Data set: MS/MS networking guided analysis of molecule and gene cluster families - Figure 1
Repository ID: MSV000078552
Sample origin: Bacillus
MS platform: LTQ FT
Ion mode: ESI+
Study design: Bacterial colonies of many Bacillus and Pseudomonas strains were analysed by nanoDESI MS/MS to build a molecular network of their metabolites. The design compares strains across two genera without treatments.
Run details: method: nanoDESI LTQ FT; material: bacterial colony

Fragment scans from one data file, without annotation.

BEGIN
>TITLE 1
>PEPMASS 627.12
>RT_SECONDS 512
         m/z          int
    381.9863           21
    383.0482           15
    465.2576           17
    468.4908           10
    480.2091           11
    494.2985           10
    496.1899           14
    497.2867           18
    498.2761           27
    499.4912           12
    511.3231           47
    512.3398           15
    513.2732           21
    514.2852           12
    528.5284           11
    529.6005           10
    539.3393           12
    555.4944           11
    563.4016           11
    564.2985           12
    566.1886           13
    567.1685           11
    568.5165           19
    582.4309           29
    583.2919           14
    584.0840           15
    591.2660           15
    595.5723           10
    598.4529           15
    608.3291          100
    609.3660           66
    610.4153           58
    615.8497            9
    617.0513           30
    618.1620           16
    619.1598           14
END

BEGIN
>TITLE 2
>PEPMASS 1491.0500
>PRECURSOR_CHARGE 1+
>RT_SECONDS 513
         m/z          int
    795.2026           20
    806.3258           31
    831.2748           21
    867.2523           27
   1030.3253           21
   1134.8262           24
   1157.6587           40
   1177.2627           28
   1230.7786           41
   1234.4673           36
   1237.5618           50
   1243.8447           49
   1247.8223           25
   1248.6088           22
   1253.6960           22
   1260.6686           22
   1261.6996           29
   1310.3593           22
   1318.4708           39
   1329.0649           56
   1329.6973           58
   1349.2158           33
   1350.9824           39
   1353.5374           57
   1356.6243           63
   1380.0785           34
   1409.9187           37
   1410.6311           39
   1417.7958           31
   1433.6758           36
   1452.9291           22
   1455.0969           54
   1461.2369           39
   1471.3320           87
   1472.3077           64
   1473.7468          100
END

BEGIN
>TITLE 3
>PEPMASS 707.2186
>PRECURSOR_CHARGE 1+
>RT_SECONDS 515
         m/z          int
    365.1773          100
    503.0898            3
    543.3519            3
    544.2815            6
    545.3323            4
    560.3597            3
    561.3224            3
    574.3624            4
    575.4376            3
    576.4381            3
    577.3743            5
    578.3562            4
    589.3683            3
    590.3522            4
    592.2513            7
    593.2966            4
    606.5417            5
    608.2224            3
    609.4737            3
    634.5070            5
    645.4524            5
    646.2585           11
    649.1482            3
    661.5343            6
    662.4303           11
    663.4227            4
    664.3400            5
    670.4335            4
    676.3381            5
    687.5129           20
    688.3589           32
    689.3188           18
    690.4633           17
    696.7606            5
    697.7405            4
    705.6508            3
END

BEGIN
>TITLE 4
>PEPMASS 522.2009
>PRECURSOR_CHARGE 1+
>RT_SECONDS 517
         m/z          int
    244.2758           15
    338.3248           14
    340.3716           12
    352.3694           16
    359.1351           20
    366.4493           22
    373.4357           11
    375.2234           11
    380.3894           14
    381.3817           14
    389.2840           12
    390.2400           20
    392.1309           15
    393.3326           15
    394.4495           24
    401.1958           16
    406.1811           27
    408.4688           35
    420.0619           12
    422.4457           22
    424.3803           15
    434.4085           12
    436.3629           23
    450.4775           25
    456.5552           16
    461.3136           13
    477.1362           53
    478.3477           45
    491.4835           29
    499.0961           24
    503.2323          100
    504.2492           73
    505.2509           29
    506.3973           16
    512.3768           73
    513.5438           18
END

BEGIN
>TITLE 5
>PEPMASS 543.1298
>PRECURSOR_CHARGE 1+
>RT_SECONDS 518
         m/z          int
    200.1648           13
    363.2506            9
    380.2160           12
    381.1831           29
    395.3205           11
    410.3543           10
    411.2410           10
    412.2642           16
    413.2217           10
    414.3104           18
    415.0916           16
    423.1907           17
    427.3409           10
    428.3405           10
    429.2500           14
    430.2264            9
    447.3865           13
    452.1898            9
    453.2733           10
    470.1581           11
    481.1223           14
    482.1761           12
    483.2446           12
    498.5750           13
    499.4247           11
    507.2845           14
    512.3153           10
    520.9650            9
    523.6447           21
    524.3723           59
    525.2717          100
    526.3864           19
    532.6413           11
    533.4741           38
    534.4679           14
    541.6182           15
END

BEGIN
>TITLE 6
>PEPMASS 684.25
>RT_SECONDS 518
         m/z          int
    341.1990           10
    455.3281           13
    512.3281           11
    527.2208           23
    528.3977           13
    536.3494           12
    537.4047           17
    543.2781            9
    550.4909           12
    551.2979           16
    552.2375           21
    554.3804           16
    555.3776           23
    556.4330           11
    564.2553            9
    567.3412           10
    568.3669           39
    569.3923           19
    570.2861           28
    571.3129           15
    584.5404           10
    594.9728            9
    601.2097           10
    613.2521            9
    623.3311           10
    639.2433           39
    640.3268           18
    647.0682           18
    648.4137           12
    653.3800           10
    664.5334           17
    665.3583           85
    666.3052          100
    667.3976           36
    674.1672           25
    674.9806           15
END

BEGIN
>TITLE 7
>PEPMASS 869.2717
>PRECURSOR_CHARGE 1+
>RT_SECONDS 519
         m/z          int
    524.4050            7
    525.3572            8
    543.2363           16
    637.6960            5
    687.3108            7
    705.1805           92
    706.3452            7
    719.5226           10
    738.4969           11
    747.6091            6
    750.0544            5
    750.7074            5
    751.7893            7
    752.6863           12
    756.2019            5
    758.7241            6
    765.3562            5
    769.6802            6
    791.1479            7
    794.2963            6
    795.4983            6
    807.2577          100
    808.3746           23
    809.6105            7
    821.3896            9
    822.4689           12
    823.3425            8
    824.4094            7
    836.4036            6
    844.6725            9
    847.4142           27
    848.4581           47
    849.3302           30
    850.0438            5
    850.6886            6
    857.5887            9
END

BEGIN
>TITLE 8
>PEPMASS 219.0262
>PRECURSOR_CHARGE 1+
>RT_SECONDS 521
         m/z          int
     70.0782            4
     95.9649            5
    128.1421            3
    148.1141           34
    155.1832           14
    158.1643            9
    173.0847           17
    184.1487            9
    188.2175            4
    189.1631            3
    200.2179          100
    201.2512           92
    202.1349           10
END

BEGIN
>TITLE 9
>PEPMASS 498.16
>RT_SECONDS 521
         m/z          int
    269.1743           13
    283.2354           12
    317.1513           11
    335.3235           21
    350.3731           12
    351.2624           35
    356.4263           11
    365.2971           15
    366.1805           23
    368.2840           18
    369.2744           35
    370.3154           18
    377.2139           22
    378.2416           27
    381.1671           14
    382.2437           37
    383.2900           19
    384.3324           43
    385.2919           20
    398.3253           23
    399.2750           15
    407.4150           13
    424.0093           11
    426.2780           19
    437.1472           33
    438.1583           21
    439.1326           16
    440.1903           10
    453.2491           29
    454.2870           20
    462.4097           10
    479.2519           99
    480.2460          100
    481.3526           29
    488.1987           76
    488.9990           52
END

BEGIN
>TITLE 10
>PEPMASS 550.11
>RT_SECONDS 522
         m/z          int
    207.0005           85
    208.0817          100
    365.2730            8
    378.3796            6
    382.8352            5
    403.1353            5
    417.4387            5
    418.3959            6
    419.4175            7
    421.2855            9
    422.2224            6
    429.1681           14
    430.2431           13
    432.3092           10
    434.4536            7
    435.2818           12
    436.3143           15
    437.3184            9
    460.2126            6
    487.4311            5
    489.2468            7
    500.6905            6
    505.1401           10
    506.1934           17
    513.3828           10
    514.2800           11
    515.2932            6
    519.3966            6
    527.2346            7
    531.3144           56
    532.3275           49
    533.4530           21
    540.1937           29
    541.0438           20
    542.0078            6
    548.5518           39
END

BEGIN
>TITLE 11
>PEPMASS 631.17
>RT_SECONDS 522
         m/z          int
    288.2368            9
    289.2004            7
    306.0447           13
    388.3857            6
    445.3795            7
    466.3301           10
    468.1897           19
    469.2062            9
    479.2383            9
    483.2952           18
    484.2706           18
    498.3236           10
    499.2817           11
    501.2417           16
    502.3453           15
    503.3600            8
    510.2634           20
    511.2228            7
    513.3851           10
    515.3499           25
    516.3425           11
    517.3326           21
    518.3572           13
    568.3214           10
    569.2570            7
    570.3220           18
    586.3337           23
    587.3475           21
    588.5277            8
    594.3136           12
    601.3813            7
    612.3190          100
    613.3930           88
    614.4003           18
    621.0510           31
    622.0226           11
END

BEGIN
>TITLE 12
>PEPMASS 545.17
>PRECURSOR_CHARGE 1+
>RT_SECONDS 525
         m/z          int
    226.1442            8
    284.9659            9
    344.3492           13
    365.1151          100
    382.3026            8
    383.4323            8
    397.4426           10
    413.3710           10
    414.4055           12
    415.3482           13
    416.3708           17
    417.2712           17
    425.4150           10
    428.2458           18
    431.0482            8
    431.7850           10
    445.2887           14
    459.7878           10
    483.2809           11
    484.2560           10
    486.3893           10
    487.2427           10
    488.1701            8
    488.9390            8
    491.5920            9
    502.5672           12
    513.7871           17
    518.8289           10
    526.3010           63
    527.3258           50
    528.2988           35
    529.1709           14
    531.2113           13
    535.1815           34
    536.0217           40
    537.1514           21
END

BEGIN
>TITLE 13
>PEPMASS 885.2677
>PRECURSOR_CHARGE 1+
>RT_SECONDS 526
         m/z          int
    543.2871           32
    590.8538           11
    639.4637           11
    654.4230           15
    655.4063           16
    669.3997           12
    670.7787           13
    671.5839           30
    680.6286           14
    721.3752           13
    737.6083           21
    751.5781           14
    752.4379           13
    754.4479           16
    755.5883           29
    757.5157           13
    764.3728           13
    769.5577           33
    771.4497           19
    784.6875           12
    786.2893           14
    795.3771           16
    813.4497           13
    818.7944           15
    821.9301           13
    824.6298           16
    839.5398           13
    840.5006           31
    841.5479           22
    855.1486           28
    865.4254           51
    866.3446          100
    867.5320           87
    868.4033           22
    874.9550           13
    876.0148           17
END

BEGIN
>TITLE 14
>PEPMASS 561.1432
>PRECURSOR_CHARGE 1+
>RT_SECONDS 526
         m/z          int
    333.2900           16
    390.4254           19
    396.6513           19
    399.2086           23
    414.2623           20
    415.3393           20
    423.1745           12
    431.2665           17
    432.2520           23
    433.2680           22
    446.4409           20
    447.4595           31
    448.2959           13
    449.3854           16
    462.5123           13
    471.3299           13
    497.4376           14
    500.4719           29
    501.3832           16
    503.6830           12
    512.2545           14
    516.2390           34
    517.1323           18
    518.3292           37
    525.5148           15
    526.5717           13
    530.4288           17
    531.2291           13
    532.3586           32
    542.2928           70
    543.4155          100
    544.3629          100
    545.4614           28
    546.7031           16
    551.8770           24
    553.0268           46
END

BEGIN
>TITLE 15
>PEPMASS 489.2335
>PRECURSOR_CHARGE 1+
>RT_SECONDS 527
         m/z          int
    242.3043            6
    258.2914            6
    260.2061            9
    262.2661            6
    276.1407            6
    326.3472            8
    342.1841            9
    343.2902            9
    357.2538           19
    358.2761            9
    359.2530            8
    360.2956           13
    361.4244            7
    369.4570            8
    371.3393            9
    373.3474            7
    374.3045           11
    375.3626            7
    399.2849            9
    424.2932            9
    429.2126            8
    434.6948            8
    443.3377            6
    444.3097            8
    445.2379            8
    452.3595            9
    453.4146           16
    458.1001            8
    459.1863            9
    465.9061            7
    470.3338           74
    471.3255          100
    472.3052           32
    479.4739           33
    480.3971           22
    481.0714            6
END

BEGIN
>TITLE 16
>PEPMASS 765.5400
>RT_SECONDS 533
         m/z          int
    423.2330           18
    536.2573            8
    537.2543           21
    618.4204            7
    619.2366           10
    633.3229           11
    634.3933            9
    635.3910           18
    636.4820           16
    637.3888           20
    645.3687            8
    648.4075           10
    649.3112           10
    650.3290           17
    651.3794           21
    652.3633           13
    689.3168           17
    690.3645           16
    691.4265            8
    703.4484            8
    704.8760           11
    705.6619           10
    720.3263           26
    721.4021           30
    722.4515           22
    728.4636            8
    729.3755           12
    730.3572           10
    734.2747            7
    735.2063            8
    746.3556           60
    747.3538          100
    748.3879           63
    749.3678           12
    755.6389           14
    756.8463            8
END

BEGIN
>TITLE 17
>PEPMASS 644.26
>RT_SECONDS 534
         m/z          int
    481.3322           25
    496.2719           15
    497.2903           14
    507.3146           14
    512.3025           16
    514.2428           27
    515.3707           35
    516.3925           16
    524.4141           12
    528.5461           39
    529.5029           14
    530.3063           22
    532.3309           12
    544.3161           18
    553.2627           13
    556.2106           14
    571.3981           16
    572.5653           19
    582.6676           12
    583.4415           16
    584.6030           17
    585.2600           17
    599.2929           28
    600.3975           27
    601.2784           17
    608.5033           24
    613.4707           21
    614.5063           14
    615.3555           12
    625.2753          100
    626.2555           80
    627.2111           93
    628.3557           29
    633.7208           16
    634.9321           22
    635.9731           17
END

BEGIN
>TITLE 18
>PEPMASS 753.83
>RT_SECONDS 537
         m/z          int
    411.1509            8
    429.3157           15
    509.3652            7
    524.4166            8
    550.3936            9
    591.1356            7
    592.3915            9
    593.2585            9
    605.4348            8
    606.3961            9
    607.3976           12
    621.4910           15
    622.3831            7
    623.3358           13
    624.3395           26
    625.3233           22
    626.1752            8
    634.4163            7
    636.5395            8
    637.6055           14
    638.4351           19
    639.3901           18
    640.4494           10
    653.5118           10
    690.6249            7
    691.4231            8
    708.5378           21
    709.4758           21
    710.4244           13
    734.4232           59
    735.4177          100
    736.3861           61
    737.3147           13
    743.3923            9
    744.2303           12
    744.9377            7
END

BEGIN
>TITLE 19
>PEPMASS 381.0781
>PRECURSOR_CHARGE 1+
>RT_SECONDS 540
         m/z          int
    182.1450            4
    194.1964           11
    211.2257            4
    217.2260            5
    250.2283           86
    251.1655           15
    252.1513            7
    253.1479            5
    254.2537           14
    267.1953           13
    268.2314            6
    269.2064           27
    283.3215            5
    285.2205            8
    292.3191            8
    293.3142            5
    296.3610            4
    307.3499            4
    310.2710            5
    311.3023           12
    320.3500            4
    321.2490            5
    322.2464            7
    326.1900            5
    333.9149            4
    336.2836            6
    337.2245            7
    338.3016           14
    339.3183            5
    346.2649            8
    347.1717            4
    352.4091           11
    364.2285          100
    365.2255           63
    366.1624           11
    367.3137            5
END

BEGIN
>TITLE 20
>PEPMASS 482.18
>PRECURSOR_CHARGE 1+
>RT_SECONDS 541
         m/z          int
    140.1617           36
    255.2617           11
    268.2835           12
    270.2764           14
    272.2480           14
    290.1821           11
    319.2471           33
    320.2855           14
    326.3544           16
    350.2643           22
    351.2718           13
    354.3252           20
    364.2468           13
    366.2630           11
    367.3546           16
    368.3192           19
    369.3065           26
    383.4520           13
    397.3552           11
    410.4120           13
    420.2223           11
    421.1941           12
    423.4143           14
    437.2778           23
    438.4121           21
    439.4813           11
    445.2328           13
    446.2599           13
    451.5056           19
    452.4216           11
    463.3148           89
    464.3378          100
    465.3123           46
    466.3247           13
    472.1011           51
    472.9033           48
END

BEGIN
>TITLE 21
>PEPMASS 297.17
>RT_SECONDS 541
         m/z          int
    151.1091            6
    156.0542            7
    161.1853            5
    162.1869            4
    164.2112           15
    166.1058            4
    168.1441           67
    170.1686           11
    206.2104            5
    207.1377            6
    208.0976            8
    209.0437            6
    223.0797            9
    225.2180           12
    226.1974           11
    236.9628          100
    238.1583            8
    249.1888            6
    250.3003            5
    251.2806           12
    252.2630           13
    253.2076           11
    254.2927            5
    260.1589            8
    265.8570            6
    267.0116            4
    268.0447            7
    269.1620            4
    273.9434            5
    278.2609           37
    279.2263           49
    280.1992           31
    281.1812            9
    282.2184            6
    288.3480           17
    289.3488           10
END

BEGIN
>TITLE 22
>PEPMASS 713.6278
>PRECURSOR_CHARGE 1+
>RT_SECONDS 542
         m/z          int
    371.1125           11
    429.0881           19
    485.2849           10
    486.4292            9
    501.4080            8
    527.2255           34
    528.2579           16
    541.4685            9
    550.5149            9
    566.3614            9
    567.3808           19
    568.3766           10
    580.2808           10
    581.3484            9
    582.2999           11
    583.2578           17
    584.2487           19
    585.3849           17
    586.4169           21
    593.3428            9
    594.3260           11
    598.4292           27
    599.3731           21
    600.3484           13
    651.2802            9
    669.4332           15
    670.4058           14
    671.5121           15
    677.3568            9
    684.1207           10
    695.3564           61
    696.4380          100
    697.4043           36
    698.3779           14
    704.1654           14
    705.2742            9
END

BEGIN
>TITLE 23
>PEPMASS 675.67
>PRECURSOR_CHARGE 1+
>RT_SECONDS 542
         m/z          int
    407.1315           11
    467.0367           10
    510.2699           10
    511.4692            8
    512.2576            8
    513.3579            9
    527.0616           21
    528.1911           20
    529.3000            9
    542.2856            8
    543.3132           13
    544.3842           10
    545.4225           12
    546.3791           26
    547.3301           16
    554.3989            8
    555.4091           14
    556.4937            7
    559.4323           22
    560.3340           16
    561.2979           15
    562.2808           11
    613.5183           13
    629.3546            8
    630.4448           18
    631.3448           12
    638.4104           18
    639.3926           13
    640.3397           10
    656.4224          100
    657.3712           83
    658.4114           38
    659.4686            8
    665.3505           14
    666.1216           19
    667.0725           10
END

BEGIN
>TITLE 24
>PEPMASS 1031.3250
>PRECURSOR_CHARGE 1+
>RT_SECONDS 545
         m/z          int
    642.6786            2
    687.3582            4
    688.4407            3
    704.7100            3
    705.3372           19
    706.3158            3
    753.4167            2
    785.5201            4
    849.1986           13
    850.3770            6
    867.2936           59
    868.3715           13
    878.8086            2
    898.3051            3
    909.4846            5
    910.4104            3
    914.7112            4
    915.7826            3
    916.7775            3
    939.2725            2
    965.5067            3
    969.2811          100
    970.3812           49
    984.4366            4
    989.2129            3
    993.4030            2
    998.5066            4
    999.4664            2
   1000.6451            4
   1010.3235            8
   1011.4669           24
   1012.4885            8
END

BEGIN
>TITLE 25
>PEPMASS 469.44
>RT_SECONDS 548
         m/z          int
    230.2796           14
    242.2517           18
    244.2315           21
    256.2473           12
    258.2722           18
    284.3045           13
    286.2928           17
    298.3486           14
    306.2234           18
    307.2339           15
    312.3789           17
    314.2865           18
    322.2476           13
    326.3611           18
    329.2522           15
    340.2802           42
    341.3025           24
    354.2560           18
    355.4060           28
    356.4064           18
    368.4448           24
    369.3549           25
    397.6646           12
    408.4190           14
    409.4337           13
    410.4415           11
    424.4914           29
    425.3763           12
    433.2228           14
    439.0059           22
    450.2969           82
    451.3373          100
    452.3696           25
    453.4937           12
    459.6640           55
    460.3887           38
END

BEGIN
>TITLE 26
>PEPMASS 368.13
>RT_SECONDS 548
         m/z          int
    188.1263            6
    203.1624           18
    204.0903           11
    205.2166           24
    211.2675            4
    220.2772            5
    229.2480            4
    241.2918           10
    249.9597            6
    251.0954            6
    252.1071            5
    254.1834            6
    268.2676            5
    269.2497            6
    275.0480            8
    278.0084           24
    279.2256           12
    280.2712            4
    292.7173            4
    305.0498           12
    307.1198           48
    312.3403            7
    316.2369           15
    316.9633            6
    324.2864            7
    325.1567            6
    325.9460            5
    331.3785           10
    345.1917            7
    349.2200          100
    350.2545           35
    351.3348           22
    358.0782           51
    358.9673           11
    360.0386           11
    361.1760            7
END

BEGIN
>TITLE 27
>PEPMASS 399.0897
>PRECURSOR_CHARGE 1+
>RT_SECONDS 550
         m/z          int
    136.1789            6
    229.2498            5
    250.1181          100
    251.2712            7
    252.3094            4
    264.3029            5
    265.2498            5
    266.2738            4
    268.2095            7
    269.2469            4
    270.1393            5
    283.1857            4
    284.2869            6
    286.2645           26
    298.2051           46
    302.2798            3
    308.2832            7
    309.2198            8
    311.2343            4
    327.2355            3
    338.2792            4
    339.3815            4
    353.2656            6
    354.3372           15
    355.3586            4
    362.1916            6
    363.2396            8
    376.1024            5
    379.7080            4
    380.3159           33
    381.2051           41
    382.0671           25
    389.0791           20
    389.8394           13
    390.4477           13
    391.1649            5
END

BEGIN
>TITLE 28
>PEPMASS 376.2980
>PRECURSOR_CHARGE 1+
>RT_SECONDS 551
         m/z          int
    175.1121           14
    204.1551            8
    205.2153            9
    211.2658           10
    213.2442            7
    214.2060            9
    226.2440           17
    230.1584           27
    243.2940           27
    244.1147           20
    245.2040           11
    247.2835           17
    256.1696           10
    258.2617           15
    260.3195           41
    261.2433           14
    262.2860           17
    263.1800            8
    279.3442            9
    285.2560           45
    287.3309           13
    304.0714           13
    313.2484            9
    314.2985            9
    315.3356           14
    316.2049           26
    330.2637           10
    331.3081           16
    339.2651           15
    340.3682           19
    341.3240            8
    357.2132          100
    358.2101           80
    359.1814           36
    367.3189           13
    367.9927           16
END

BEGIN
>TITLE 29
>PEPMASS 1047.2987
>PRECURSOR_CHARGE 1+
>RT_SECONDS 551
         m/z          int
    542.9589           59
    730.5243           14
    801.5851           23
    802.5081           22
    803.6274           21
    817.1971           12
    832.9240           10
    861.7039           10
    884.7247           12
    899.6296           10
    900.5149           20
    912.7227           10
    915.4423           11
    916.5050           18
    917.5186           17
    918.6959           10
    923.5122           10
    926.4171           14
    927.5736           10
    932.1021           14
    933.0624           19
    935.0536           10
    948.1908           10
    965.7034           11
    985.4388           14
   1002.4904           18
   1003.3284           30
   1004.1948           11
   1011.3101           13
   1012.4280           12
   1016.4308           16
   1018.7500           14
   1027.9347           16
   1028.5641          100
   1029.4891           93
   1030.6190           39
END

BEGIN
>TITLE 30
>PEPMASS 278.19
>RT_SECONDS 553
         m/z          int
    110.0783            2
    119.9939            2
    137.0516            3
    144.1580            3
    152.1041            3
    156.0179            2
    164.1759            2
    187.1530            3
    188.2079            5
    191.2314            8
    201.0829            6
    203.0945            7
    204.1173            6
    206.2267            5
    208.1016            2
    217.2505            3
    221.2504            2
    229.0389            3
    231.1666           13
    232.0738           15
    233.1293            8
    234.1014            5
    235.2302            5
    241.1184            3
    244.0599            3
    249.1924            7
    250.1870            4
    253.9337            3
    255.3150            2
    259.1597           70
    260.1667          100
    261.2599           15
    262.2374            3
    264.2985            2
    270.3113            7
END

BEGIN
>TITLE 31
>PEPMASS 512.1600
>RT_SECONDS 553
         m/z          int
    305.2027            5
    314.1546            4
    350.2033            5
    352.3749            7
    365.1516          100
    366.2811            5
    374.1390            7
    380.2302            4
    381.2067            4
    382.2314            5
    383.1957            8
    384.2787            7
    385.3616            5
    392.2948           33
    395.2921            4
    396.3232           10
    397.2077            6
    398.2796           12
    399.3622            7
    412.4188            6
    426.9868            4
    446.7362            4
    451.1673            5
    452.1246           20
    453.3066            4
    466.4586            4
    468.9789            9
    476.4704            5
    477.2162            4
    493.3417           23
    494.2949           29
    495.3373           20
    496.4031            7
    501.7617            6
    503.4849           13
    510.5668           36
END

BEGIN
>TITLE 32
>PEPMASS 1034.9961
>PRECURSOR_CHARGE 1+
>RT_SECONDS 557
         m/z          int
    445.3658           15
    528.8290           22
    631.4856           15
    687.5734           16
    719.4915           19
    753.4146           22
    769.2865           40
    774.3466           15
    790.5553           23
    800.5343           20
    818.7050           16
    819.4109           18
    821.9879           18
    833.3616           22
    847.6304           18
    851.3063           43
    865.5515           16
    867.3793           27
    898.2971           24
    906.8009           16
    918.5858           21
    920.4113           24
    935.7544           19
    958.3298           27
    960.6354           18
    962.8268           20
    972.4867           24
    986.7592           17
    990.1156           29
    991.5702           47
    992.8247           17
    998.6675           21
   1015.4540           54
   1016.5286           72
   1017.5453          100
   1018.6262           31
END

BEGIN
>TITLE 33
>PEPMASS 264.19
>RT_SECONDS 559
         m/z          int
    115.9650           12
    130.0613            3
    144.0703            8
    145.1187            6
    149.1911            5
    150.1896            4
    156.1644            8
    165.0569            5
    173.1715            4
    174.1974           12
    175.1509            7
    182.1968            7
    183.2309           25
    192.1454            3
    193.1362            4
    195.2374            6
    203.1141            6
    205.1227           10
    206.2197           39
    207.1615           14
    217.2059            8
    218.2372           15
    219.1880           42
    220.1899           16
    221.0625           14
    233.1320            4
    235.2278           17
    236.2457            6
    237.1380           28
    245.1782           25
    246.1326           43
    247.1187          100
    248.2282           15
    256.2181           12
    259.2697            4
    262.1116           18
END

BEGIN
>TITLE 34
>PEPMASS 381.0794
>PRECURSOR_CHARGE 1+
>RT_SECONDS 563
         m/z          int
    150.9680           11
    187.2336           10
    210.2256           15
    213.2733           17
    216.1372           20
    232.0465           41
    233.1264           13
    234.0265           17
    247.2263           10
    250.1966           54
    265.2935           10
    267.2071           25
    276.1685           10
    280.0065           16
    288.9799           11
    292.3109           32
    293.2409           24
    295.1567           11
    296.3049           19
    314.8975           27
    319.2667           18
    323.0078           26
    326.2014           19
    329.9217           18
    335.2281           13
    336.0047           10
    337.2292           19
    338.2325           30
    344.3319           19
    345.3511           68
    362.1041          100
    363.2399           98
    364.2125           32
    370.7601           33
    372.3780           18
    372.9981           43
END

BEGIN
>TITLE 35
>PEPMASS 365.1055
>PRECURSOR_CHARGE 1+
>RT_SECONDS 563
         m/z          int
    185.1851            7
    203.1247          100
    204.1522            5
    245.0823            2
    274.0017            2
    275.1712            5
    305.1788           91
    306.1556            8
    335.3153            3
    346.1871            3
    347.1436           74
    348.2032            9
    355.0103            3
    356.0307            4
END

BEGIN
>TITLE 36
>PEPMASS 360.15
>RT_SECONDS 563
         m/z          int
    197.1536           17
    198.1862           10
    211.2220           18
    225.1722            9
    226.0295           10
    241.2600           12
    245.2558            9
    259.2233           11
    262.2800           14
    263.2825            9
    270.2199            9
    271.2329           13
    278.3327           10
    285.1873            9
    288.2573           14
    296.3393           11
    299.3052           27
    300.3125           17
    308.0137           10
    313.2268           28
    314.3921           14
    315.2093           29
    317.2510           14
    323.3222           22
    325.1813           11
    329.1771           10
    331.2109           16
    341.2689          100
    342.1598          100
    343.3517           41
    344.2684           28
    350.3994           28
    351.4305           54
    352.4049            9
    354.4189           17
    356.4404           13
END

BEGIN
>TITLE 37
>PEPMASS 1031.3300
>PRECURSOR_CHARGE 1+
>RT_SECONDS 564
         m/z          int
    526.0811            4
    527.2327           13
    626.5648            3
    688.4244            4
    705.1545            3
    706.4042           12
    707.2924            4
    708.1884            3
    713.5941            5
    785.8331            5
    786.7938            4
    834.6172            4
    849.3196            3
    850.4069           23
    867.5762           15
    868.3632           26
    869.4908           11
    888.8794            4
    901.5051            4
    910.4822            7
    916.5144            4
    917.3240            4
    929.8547            4
    940.3331            6
    941.5243            4
    969.1801            5
    970.2648          100
    971.2809           34
    972.4083            5
    986.2748            6
    991.1639            3
    995.7688            4
   1012.2106           20
   1013.3181           29
   1014.1333            5
   1014.7560            7
END

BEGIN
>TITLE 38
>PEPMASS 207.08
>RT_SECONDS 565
         m/z          int
     87.9240            2
    123.0257            4
    135.1232            3
    144.1355            7
    147.1578           14
    149.0879            8
    164.1122            5
    172.1831            9
    173.1650            3
    177.1786            2
    188.1818           67
    189.1806          100
    190.1941           21
    190.9357            4
    197.0005            8
END

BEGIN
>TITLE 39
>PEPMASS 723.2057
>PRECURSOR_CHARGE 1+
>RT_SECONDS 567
         m/z          int
    380.3318           14
    381.2410           36
    385.4046           11
    479.4073            8
    508.2831            8
    509.3257            8
    551.3986            8
    557.2271            8
    560.4222           11
    561.2924           11
    575.3702           14
    576.2301           16
    577.3175            9
    591.3743           11
    592.4684           10
    593.4293           13
    594.3690           28
    595.4347           15
    603.3976           12
    607.3912           14
    608.3722           13
    609.3215           14
    610.3339           11
    622.6189            8
    661.4484           10
    663.1848            8
    678.2887           26
    679.3726           24
    686.4379           10
    687.5044           10
    693.4041            8
    704.3538           92
    705.3672          100
    706.3995           54
    713.3225           20
    714.1638           17
END

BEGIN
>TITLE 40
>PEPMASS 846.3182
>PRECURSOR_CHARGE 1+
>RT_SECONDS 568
         m/z          int
    602.3864           14
    603.3989           10
    607.3109           14
    616.3732            9
    681.0078           14
    683.2527           10
    689.2233           11
    698.4386           15
    699.3799           22
    713.5002           10
    714.3557           12
    715.3463           11
    716.3865           23
    717.3425           16
    718.3244           17
    727.3907           14
    730.3938           17
    731.4089           18
    733.3602            9
    755.3583           12
    756.5211           10
    774.2939           11
    782.1681           11
    783.5449           11
    784.5328           10
    787.4612           10
    800.6619           18
    801.5084           32
    802.3805           22
    809.2933           12
    810.2509           17
    815.4712            9
    826.6594           32
    827.4485          100
    828.4388           91
    829.4231           46
END
